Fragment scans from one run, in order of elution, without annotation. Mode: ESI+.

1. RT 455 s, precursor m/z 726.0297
99.087 14
117.096 96
157.109 17
175.139 100
186.128 23
215.152 22
233.182 45
291.224 30
313.207 12
331.219 13
371.248 13
389.256 23
429.285 18
447.301 19
551.497 13
563.383 16
685.445 15

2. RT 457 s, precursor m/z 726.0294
99.090 10
115.079 13
117.097 100
118.100 13
157.111 9
175.139 74
176.139 13
186.130 24
215.151 21
233.179 38
291.222 15
313.206 11
331.212 14
389.261 18
429.285 12
447.295 9
505.337 10
603.411 9
685.438 15

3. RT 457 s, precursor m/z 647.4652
147.122 5
177.099 4
189.171 2
291.119 3
347.181 13
348.186 2
403.245 2
441.298 10
442.301 4
591.413 2
647.467 100

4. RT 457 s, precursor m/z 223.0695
132.967 8
191.007 40
196.982 14
207.038 69
209.017 100
209.999 10
210.019 11
211.016 9

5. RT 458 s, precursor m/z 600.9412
99.084 33
157.127 100

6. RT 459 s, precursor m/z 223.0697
151.028 11
191.005 41
207.039 50
209.018 100
210.020 21

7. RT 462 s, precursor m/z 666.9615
87.050 100
117.097 31
145.091 25
157.122 22
203.131 28
261.178 21
622.037 25
646.435 25
646.929 25
664.475 27

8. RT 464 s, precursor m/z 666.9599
87.050 100
117.097 32
175.142 19
622.042 38
663.458 24
664.440 18

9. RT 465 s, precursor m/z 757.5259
99.085 3
117.097 11
157.110 2
175.138 7
176.145 2
186.130 5
233.178 3
244.171 1
255.160 1
273.196 2
291.224 2
313.202 2
344.188 4
371.244 1
389.253 2
429.293 1
487.325 2
519.272 1
713.386 3
757.527 100

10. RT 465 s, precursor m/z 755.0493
115.081 9
117.097 100
157.117 15
175.138 88
176.141 10
215.150 11
233.179 35
255.160 10
291.221 18
344.191 11
389.257 15
429.289 11
447.294 17
710.384 64
711.386 90
712.386 56
737.520 11
751.510 11

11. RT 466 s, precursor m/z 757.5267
59.059 1
117.096 12
118.101 2
175.139 6
186.130 2
215.151 2
229.160 1
233.180 5
244.173 2
255.167 2
291.224 1
292.222 1
313.205 2
331.210 1
344.185 2
371.243 2
389.254 2
429.289 2
447.298 1
487.332 1
603.423 1
604.409 1
661.463 1
713.403 1
737.524 2
738.504 1
757.526 100

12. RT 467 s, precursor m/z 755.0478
115.081 9
117.097 100
118.099 12
157.128 9
175.140 96
176.143 13
186.130 44
215.150 28
233.181 55
234.180 9
291.222 21
313.201 14
331.215 17
344.186 14
349.254 8
389.265 9
429.287 13
487.334 8
505.337 9
546.375 9
710.388 38
711.385 96
712.389 33
719.492 8
737.507 8
752.519 8

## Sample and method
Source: Staphylococcus aureus
Acquired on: maXis
Preparation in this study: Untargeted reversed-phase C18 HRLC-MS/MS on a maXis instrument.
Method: RP-C18 untargeted LC-MS/MS, maXis
Medium: RPMI
Study: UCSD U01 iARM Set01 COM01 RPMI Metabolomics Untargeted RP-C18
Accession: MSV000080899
